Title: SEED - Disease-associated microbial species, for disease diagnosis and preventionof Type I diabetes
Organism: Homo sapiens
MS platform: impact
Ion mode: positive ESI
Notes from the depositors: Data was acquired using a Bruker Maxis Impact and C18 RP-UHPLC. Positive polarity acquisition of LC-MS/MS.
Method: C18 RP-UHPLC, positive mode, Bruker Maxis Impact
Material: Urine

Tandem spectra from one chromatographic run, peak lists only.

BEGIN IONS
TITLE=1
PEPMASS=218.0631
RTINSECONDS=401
56.963 3
77.037 11
95.046 11
105.030 88
106.033 4
116.997 4
150.978 8
160.987 19
168.990 6
178.996 29
193.032 3
197.005 50
198.011 4
215.015 100
216.018 7
END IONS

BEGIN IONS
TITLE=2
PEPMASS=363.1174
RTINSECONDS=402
77.036 3
95.046 3
105.030 100
106.033 15
160.986 5
163.070 46
164.073 14
178.995 9
197.005 17
215.015 26
216.018 2
243.091 7
END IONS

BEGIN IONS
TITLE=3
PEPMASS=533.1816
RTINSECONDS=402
105.030 98
106.033 7
163.070 100
164.073 12
178.995 5
197.006 8
215.015 14
301.099 31
362.115 87
363.118 11
381.087 15
399.097 52
400.100 12
503.119 94
504.123 29
505.124 7
521.128 32
522.132 11
END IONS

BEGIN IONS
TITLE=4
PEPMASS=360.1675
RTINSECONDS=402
95.046 2
105.030 100
106.033 7
160.986 3
163.070 97
164.073 9
178.995 6
197.005 11
215.015 16
END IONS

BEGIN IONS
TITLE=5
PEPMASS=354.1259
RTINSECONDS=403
95.046 4
105.030 100
106.033 7
145.058 2
163.069 38
164.075 3
181.029 4
199.039 12
200.039 3
215.016 3
221.058 2
239.070 2
281.092 2
303.060 5
304.062 2
325.081 2
337.189 3
343.090 5
END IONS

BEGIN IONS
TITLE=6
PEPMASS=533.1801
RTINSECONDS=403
105.029 97
106.033 8
163.069 100
164.073 12
178.995 6
197.005 9
215.015 13
301.099 30
362.114 85
363.117 12
381.087 14
399.096 49
400.100 12
503.118 94
504.122 29
505.122 6
521.128 30
522.131 9
END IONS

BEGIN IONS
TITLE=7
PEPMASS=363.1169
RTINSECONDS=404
77.036 3
95.045 3
105.029 100
106.033 14
160.986 5
163.069 49
164.073 16
178.996 11
197.005 19
215.015 28
216.017 2
243.089 8
END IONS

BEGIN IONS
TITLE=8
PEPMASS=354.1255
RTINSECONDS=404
105.029 100
106.033 5
145.061 2
163.070 33
164.074 4
181.027 4
199.038 10
200.038 2
281.093 2
303.060 4
END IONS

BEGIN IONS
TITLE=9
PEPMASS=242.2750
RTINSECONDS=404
77.035 9
95.046 10
105.030 72
106.033 7
116.995 4
150.978 5
160.985 19
163.068 6
173.041 3
178.995 40
180.001 4
197.005 61
198.009 8
215.015 100
216.019 14
219.011 3
233.025 6
242.276 10
END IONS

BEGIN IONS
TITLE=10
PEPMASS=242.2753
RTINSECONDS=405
77.035 12
95.046 6
98.982 5
105.030 77
106.032 8
116.993 4
150.979 5
160.986 17
163.071 7
178.995 37
179.998 4
197.005 72
198.006 8
215.015 100
216.018 5
233.023 8
239.025 8
242.272 10
END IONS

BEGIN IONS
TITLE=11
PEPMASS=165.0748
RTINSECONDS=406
77.036 24
95.045 30
96.049 3
105.031 100
106.034 11
END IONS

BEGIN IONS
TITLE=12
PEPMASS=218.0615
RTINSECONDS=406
56.963 4
77.036 6
95.045 15
105.030 95
106.036 5
116.995 10
150.980 12
160.986 21
168.990 4
178.994 42
179.999 4
197.005 75
198.010 3
202.009 4
215.014 100
216.017 8
END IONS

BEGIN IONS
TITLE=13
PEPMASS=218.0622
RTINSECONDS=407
77.037 14
95.045 12
105.030 90
116.996 11
150.977 6
160.986 25
163.069 3
178.994 38
197.004 69
211.021 4
212.978 3
215.015 100
216.024 3
END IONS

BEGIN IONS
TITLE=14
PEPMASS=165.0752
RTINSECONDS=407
77.036 26
95.046 33
96.048 2
105.031 100
106.034 11
END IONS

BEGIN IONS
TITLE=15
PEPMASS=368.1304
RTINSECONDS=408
105.029 10
163.070 4
243.090 5
244.094 7
365.123 24
366.126 100
368.130 2
END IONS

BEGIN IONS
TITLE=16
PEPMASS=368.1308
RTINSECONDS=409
105.030 10
163.069 4
243.090 5
244.095 5
365.123 25
366.127 100
368.132 3
END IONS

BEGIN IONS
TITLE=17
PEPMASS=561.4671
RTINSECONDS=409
89.057 9
121.061 7
133.081 11
144.072 6
177.107 8
247.196 10
307.252 9
321.268 6
405.357 10
407.188 8
419.373 9
449.346 7
451.213 10
463.362 7
543.457 13
544.460 6
559.361 27
561.467 100
END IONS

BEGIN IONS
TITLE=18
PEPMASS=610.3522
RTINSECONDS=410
89.058 6
121.063 3
133.084 9
144.076 6
166.088 4
177.110 6
188.102 2
247.203 6
291.230 3
363.174 3
407.199 6
451.225 7
495.249 5
607.420 3
608.011 23
608.345 21
608.681 12
610.351 100
END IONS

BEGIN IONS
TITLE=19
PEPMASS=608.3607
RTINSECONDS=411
89.059 15
121.063 8
133.084 27
144.075 12
165.089 4
166.089 12
177.110 14
188.102 5
221.137 6
247.204 14
267.155 5
291.229 7
363.173 6
407.200 12
451.223 16
495.250 10
605.416 100
606.418 38
END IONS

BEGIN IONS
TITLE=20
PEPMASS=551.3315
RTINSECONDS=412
89.061 9
121.066 6
133.088 11
144.080 5
147.083 2
166.094 3
177.116 8
247.210 8
277.100 3
291.237 3
363.184 4
407.210 9
451.238 8
495.263 6
548.390 2
549.325 51
549.660 44
551.332 100
END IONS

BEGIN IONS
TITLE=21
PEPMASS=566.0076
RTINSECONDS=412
89.061 8
121.067 5
133.088 13
144.080 5
166.094 4
177.116 8
247.210 7
291.236 3
363.184 3
407.210 7
451.237 10
495.263 6
562.409 3
563.409 4
563.503 3
564.001 45
564.335 38
566.007 100
END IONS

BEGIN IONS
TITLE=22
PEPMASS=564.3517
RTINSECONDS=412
89.061 9
95.088 4
121.066 6
133.088 16
144.079 8
166.095 5
177.115 12
247.210 9
291.235 5
407.210 10
419.396 4
451.237 11
495.264 8
543.486 5
561.405 100
561.496 42
562.409 39
562.499 20
END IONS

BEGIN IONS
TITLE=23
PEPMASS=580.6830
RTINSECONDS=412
89.061 7
121.067 5
133.088 11
144.080 5
166.093 4
177.115 6
247.210 5
291.236 4
363.184 3
407.210 7
451.237 9
495.264 6
569.321 3
578.373 4
578.676 37
578.874 3
579.012 34
580.683 100
END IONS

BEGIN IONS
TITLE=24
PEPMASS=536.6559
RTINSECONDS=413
89.061 10
121.067 6
133.088 13
144.080 5
177.116 7
247.210 8
251.084 5
291.236 4
337.210 4
363.184 4
407.210 9
451.238 10
495.264 8
534.349 14
534.650 75
534.847 8
534.984 58
536.656 100
END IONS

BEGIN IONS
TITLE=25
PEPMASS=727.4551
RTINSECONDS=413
89.062 3
121.068 1
133.090 4
144.081 3
166.095 2
177.118 3
188.109 2
221.145 1
247.213 4
291.240 3
363.186 1
407.215 2
451.242 2
495.270 2
724.446 4
724.950 4
725.458 2
727.456 100
END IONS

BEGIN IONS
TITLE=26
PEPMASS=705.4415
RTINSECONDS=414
89.062 2
121.069 1
133.090 5
144.081 2
166.095 2
177.117 3
188.108 1
247.213 4
291.240 2
337.215 1
365.146 4
407.216 2
451.242 2
495.270 1
702.432 5
702.935 4
703.438 2
705.442 100
END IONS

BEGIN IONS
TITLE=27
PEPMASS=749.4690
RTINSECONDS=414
89.062 3
133.090 5
144.081 3
166.095 3
177.118 3
188.108 2
210.123 1
221.145 1
247.213 4
291.240 3
359.304 1
407.215 2
451.244 3
495.269 2
746.459 5
746.966 4
747.470 2
749.469 100
END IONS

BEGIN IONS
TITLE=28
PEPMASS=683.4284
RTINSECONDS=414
89.062 2
121.068 1
133.090 4
144.081 2
166.096 2
177.117 3
188.109 1
247.213 4
291.241 2
365.147 1
366.150 1
407.215 2
451.242 2
495.272 2
680.418 6
680.920 5
681.422 2
683.428 100
END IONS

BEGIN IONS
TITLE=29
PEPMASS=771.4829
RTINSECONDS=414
89.062 3
133.089 6
144.081 4
166.095 3
177.117 3
188.109 2
210.123 1
221.144 1
247.213 4
291.240 4
337.214 1
407.214 2
451.242 2
495.269 2
768.472 4
768.983 4
769.494 3
771.483 100
END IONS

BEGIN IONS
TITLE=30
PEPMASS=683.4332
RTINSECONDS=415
89.063 2
121.069 1
133.091 4
144.083 2
147.086 1
166.097 2
177.118 3
188.110 1
221.147 1
247.215 3
291.242 2
407.218 2
451.245 2
495.275 1
680.425 6
680.927 4
681.428 2
683.433 100
END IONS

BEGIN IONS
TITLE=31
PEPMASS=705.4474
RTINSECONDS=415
89.063 2
121.069 1
133.091 4
144.082 2
166.097 2
177.119 2
188.111 1
247.215 3
291.242 3
363.190 1
365.149 2
407.218 2
451.246 2
495.273 2
702.438 6
702.940 5
703.442 2
705.447 100
END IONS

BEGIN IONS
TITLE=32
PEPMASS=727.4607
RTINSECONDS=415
89.063 2
121.069 1
133.091 5
144.082 3
165.096 1
166.097 2
177.119 2
188.110 1
221.146 1
247.214 3
291.243 3
407.219 2
451.246 2
495.273 2
724.451 5
724.958 4
725.460 2
727.461 100
END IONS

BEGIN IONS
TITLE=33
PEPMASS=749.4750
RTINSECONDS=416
89.063 3
133.091 5
144.083 3
166.097 3
177.119 3
188.110 2
210.125 1
221.146 1
247.215 4
291.243 3
359.308 4
407.218 2
451.246 3
495.275 2
746.466 4
746.972 4
747.479 2
749.475 100
END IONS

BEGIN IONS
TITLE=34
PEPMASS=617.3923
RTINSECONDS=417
89.063 2
121.069 1
133.091 3
144.083 2
147.086 1
166.096 2
177.119 2
247.215 3
291.243 2
363.191 1
407.218 2
451.247 2
495.274 1
614.383 8
614.884 5
615.386 3
615.886 1
617.392 100
END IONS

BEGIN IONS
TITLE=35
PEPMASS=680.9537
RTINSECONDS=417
89.063 51
121.069 26
133.091 100
144.082 41
147.086 19
166.097 30
177.119 54
188.111 20
247.215 70
291.243 49
337.117 41
365.149 96
366.152 21
407.218 31
451.247 37
495.273 30
677.468 44
678.471 24
END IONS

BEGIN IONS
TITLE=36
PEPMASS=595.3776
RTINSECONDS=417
89.063 2
121.069 1
133.091 3
144.082 2
147.085 1
166.097 1
177.120 2
247.215 3
291.243 2
363.189 1
407.218 2
451.245 2
495.274 1
592.369 8
592.871 6
593.370 3
593.695 1
595.378 100
END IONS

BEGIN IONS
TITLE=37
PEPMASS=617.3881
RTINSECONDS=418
89.062 2
121.068 1
133.090 3
144.082 1
166.096 1
177.118 2
247.214 2
291.241 1
319.234 1
337.116 1
407.216 1
451.244 2
495.270 1
614.379 8
614.881 5
615.382 3
615.883 1
617.388 100
END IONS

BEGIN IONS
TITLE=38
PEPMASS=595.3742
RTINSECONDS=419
85.104 1
89.063 2
121.068 1
133.090 3
144.081 1
166.097 1
177.118 1
221.144 1
247.214 2
291.240 1
363.189 1
407.215 1
451.245 2
495.270 1
592.366 8
592.866 5
593.368 3
595.374 100
END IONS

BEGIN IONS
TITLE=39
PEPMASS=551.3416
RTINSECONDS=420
89.062 2
121.067 2
133.089 3
144.080 1
147.083 1
177.117 1
247.213 2
257.170 1
291.238 1
363.185 1
407.212 2
451.237 1
495.267 1
548.332 7
548.836 6
549.336 3
549.839 1
551.342 100
END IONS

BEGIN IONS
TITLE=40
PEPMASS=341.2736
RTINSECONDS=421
105.036 20
106.038 1
163.079 16
164.082 1
189.044 1
197.016 1
215.027 1
339.225 3
339.720 1
341.274 100
END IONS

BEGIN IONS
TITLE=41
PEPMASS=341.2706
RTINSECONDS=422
95.088 1
105.015 1
105.035 23
105.070 1
106.038 1
109.101 1
163.078 17
164.082 2
203.065 1
251.090 1
264.273 1
339.223 3
341.271 100
END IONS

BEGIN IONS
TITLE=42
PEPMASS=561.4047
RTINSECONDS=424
89.061 1
133.088 1
177.115 1
558.338 1
559.355 1
561.406 100
END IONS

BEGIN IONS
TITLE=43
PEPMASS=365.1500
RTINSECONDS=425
105.037 7
177.013 4
215.031 5
243.110 5
252.090 3
327.203 3
353.208 7
362.246 4
362.750 6
363.263 5
365.150 100
END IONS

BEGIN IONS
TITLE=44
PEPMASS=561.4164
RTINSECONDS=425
89.064 1
133.091 1
177.120 1
558.358 1
558.850 1
559.363 1
561.418 100
END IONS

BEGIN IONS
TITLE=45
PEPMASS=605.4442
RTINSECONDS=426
89.063 1
133.091 1
144.084 1
177.120 1
233.085 1
234.092 1
261.121 1
319.237 1
365.149 1
371.226 1
382.110 1
602.229 6
602.387 6
602.889 5
603.232 3
603.391 3
603.893 1
605.446 100
END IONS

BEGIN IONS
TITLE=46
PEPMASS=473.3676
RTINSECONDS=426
89.065 1
133.093 1
471.316 1
473.369 100
END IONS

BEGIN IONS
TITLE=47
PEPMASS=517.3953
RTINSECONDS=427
89.063 1
133.093 1
177.122 1
515.351 1
517.397 100
END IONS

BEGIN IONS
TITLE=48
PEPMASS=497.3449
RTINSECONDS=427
85.106 1
89.064 2
98.989 2
133.093 3
144.085 1
155.019 8
173.029 1
177.120 2
241.228 3
251.094 1
277.111 1
333.204 1
339.236 1
357.249 1
494.337 10
494.837 6
495.339 5
497.345 100
END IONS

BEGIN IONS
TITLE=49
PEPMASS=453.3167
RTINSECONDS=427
89.064 3
133.093 3
177.122 1
207.066 2
227.119 1
241.229 4
251.091 3
275.125 3
277.112 3
321.147 1
339.235 2
371.232 3
428.296 3
450.307 27
450.810 18
451.315 8
451.808 1
453.316 100
END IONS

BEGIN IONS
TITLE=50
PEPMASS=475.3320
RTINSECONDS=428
472.322 7
472.825 5
473.370 100
475.332 48
END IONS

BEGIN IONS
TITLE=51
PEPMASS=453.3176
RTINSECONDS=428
85.106 2
89.064 2
133.093 2
177.122 2
207.065 2
233.083 1
241.230 3
251.095 2
275.122 1
277.109 3
353.218 1
371.230 1
428.295 1
450.308 25
450.810 17
451.314 7
451.814 1
453.318 100
END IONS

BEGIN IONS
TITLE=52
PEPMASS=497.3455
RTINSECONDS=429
85.105 1
89.064 2
98.989 2
133.092 3
144.084 1
155.019 4
177.120 2
241.230 2
277.111 1
289.178 1
319.154 1
339.235 1
433.214 1
494.336 11
494.840 8
495.341 5
495.840 1
497.346 100
END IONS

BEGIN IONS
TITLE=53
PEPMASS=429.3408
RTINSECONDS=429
89.065 1
177.121 1
207.066 1
233.082 1
251.092 2
271.220 1
277.111 2
321.230 1
339.239 10
340.241 4
357.250 7
358.253 3
375.261 2
376.270 1
406.279 1
427.288 1
427.324 1
429.341 100
END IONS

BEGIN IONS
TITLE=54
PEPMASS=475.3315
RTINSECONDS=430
89.064 3
133.093 3
472.324 16
472.824 12
473.370 84
475.332 100
END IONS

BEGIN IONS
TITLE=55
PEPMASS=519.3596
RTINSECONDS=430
89.064 2
133.094 2
144.085 2
177.123 2
516.350 9
516.852 7
517.398 52
519.360 100
END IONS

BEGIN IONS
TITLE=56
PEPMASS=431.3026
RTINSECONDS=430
207.065 2
251.093 3
277.111 3
406.278 2
406.784 3
428.295 20
428.796 21
429.341 100
431.303 30
END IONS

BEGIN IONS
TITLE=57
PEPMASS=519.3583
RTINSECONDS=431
89.064 2
133.092 3
144.085 1
177.122 2
277.111 1
333.203 1
516.350 9
516.852 7
517.397 35
517.854 1
519.359 100
END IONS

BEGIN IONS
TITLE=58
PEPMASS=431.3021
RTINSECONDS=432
89.063 3
133.094 3
207.066 4
233.081 4
251.094 6
271.220 3
277.109 5
321.142 2
406.279 4
406.779 2
428.293 36
428.795 35
429.340 100
431.302 48
END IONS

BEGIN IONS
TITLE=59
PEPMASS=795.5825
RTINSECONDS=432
793.568 1
795.582 100
END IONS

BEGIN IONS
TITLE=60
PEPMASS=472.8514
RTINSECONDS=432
85.103 33
89.064 90
102.073 26
133.093 100
144.085 42
177.122 66
207.064 37
233.083 42
251.092 55
277.109 51
289.174 27
331.193 25
333.204 45
357.251 21
450.305 40
450.810 36
470.808 19
471.317 28
END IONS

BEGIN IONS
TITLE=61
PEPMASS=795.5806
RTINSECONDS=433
793.565 1
795.581 100
END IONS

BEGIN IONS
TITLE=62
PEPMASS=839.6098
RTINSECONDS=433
133.092 1
837.591 1
839.609 100
END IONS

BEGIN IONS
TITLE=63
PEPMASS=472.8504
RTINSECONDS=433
89.064 63
133.093 100
166.100 17
177.122 41
189.053 20
207.064 36
221.149 28
233.084 27
251.090 37
277.110 38
289.177 25
318.222 19
321.137 28
333.205 25
450.303 44
450.810 24
470.311 22
471.313 22
END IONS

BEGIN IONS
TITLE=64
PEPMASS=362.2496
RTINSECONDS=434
105.039 3
161.073 5
163.035 6
181.047 3
183.087 4
189.052 3
205.102 4
207.064 14
225.076 4
233.081 9
249.130 3
251.093 19
271.143 4
277.107 11
303.126 4
321.137 10
340.236 13
362.250 100
END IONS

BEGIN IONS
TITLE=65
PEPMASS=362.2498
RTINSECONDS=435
161.072 6
163.037 4
181.049 5
183.086 5
189.055 5
207.064 16
218.109 3
227.116 6
233.082 16
249.129 5
251.093 23
271.142 4
277.109 17
318.222 3
321.137 7
340.237 14
340.737 6
362.251 100
END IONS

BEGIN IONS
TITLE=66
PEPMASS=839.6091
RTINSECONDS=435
133.092 1
837.593 1
839.610 100
END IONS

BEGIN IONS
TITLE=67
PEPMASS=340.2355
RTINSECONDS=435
105.038 17
161.073 7
163.035 10
163.084 8
181.047 6
183.087 7
189.052 7
205.104 6
207.064 21
227.117 7
233.081 14
249.129 8
251.092 26
277.109 20
318.223 15
318.722 6
321.138 6
340.235 100
END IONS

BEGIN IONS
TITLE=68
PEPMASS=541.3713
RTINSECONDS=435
85.105 1
89.063 2
133.092 3
144.084 2
166.099 1
177.121 2
221.150 1
251.092 1
277.112 1
318.222 1
333.203 1
487.381 1
516.349 1
538.362 10
538.865 7
539.369 2
539.864 1
541.372 100
END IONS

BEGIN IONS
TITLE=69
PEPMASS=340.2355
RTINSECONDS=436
105.039 16
161.074 6
163.037 9
163.082 8
181.048 7
183.088 7
189.053 7
207.064 20
225.077 4
227.117 5
233.081 19
249.129 4
251.093 24
277.109 23
318.223 11
318.727 5
321.141 8
340.236 100
END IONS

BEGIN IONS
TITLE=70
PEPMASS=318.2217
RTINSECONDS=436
105.040 6
119.007 6
149.068 12
150.070 10
161.073 12
163.035 18
181.047 8
183.087 9
189.052 10
205.102 13
207.064 36
225.075 7
227.114 9
233.082 19
251.092 45
277.110 31
296.209 13
318.222 100
END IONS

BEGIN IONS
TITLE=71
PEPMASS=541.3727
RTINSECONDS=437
89.064 2
133.092 3
144.084 2
166.100 1
177.121 2
221.150 1
251.093 1
277.107 1
289.175 1
296.208 1
333.202 1
363.178 1
377.232 1
538.364 10
538.865 7
539.364 3
539.868 1
541.372 100
END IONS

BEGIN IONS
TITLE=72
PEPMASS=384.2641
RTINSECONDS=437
161.074 3
163.036 4
181.046 4
183.088 4
189.053 4
205.102 3
207.063 13
227.115 3
233.081 10
249.127 3
251.093 20
277.109 13
293.161 3
303.125 3
321.137 7
362.251 13
362.751 5
384.265 100
END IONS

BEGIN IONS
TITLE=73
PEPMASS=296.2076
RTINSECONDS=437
119.007 6
139.058 12
145.024 14
161.074 27
163.035 24
181.048 23
183.086 26
189.052 18
205.101 22
207.064 55
208.070 5
225.074 12
233.081 35
251.093 59
252.096 8
274.194 8
277.111 38
296.208 100
END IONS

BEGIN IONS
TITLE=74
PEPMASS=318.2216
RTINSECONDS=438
105.039 7
145.025 5
149.068 15
150.071 9
161.073 15
163.036 16
181.046 6
183.087 12
189.053 10
205.100 6
207.065 22
227.115 11
233.081 19
251.093 34
252.098 5
277.111 25
296.209 11
318.222 100
END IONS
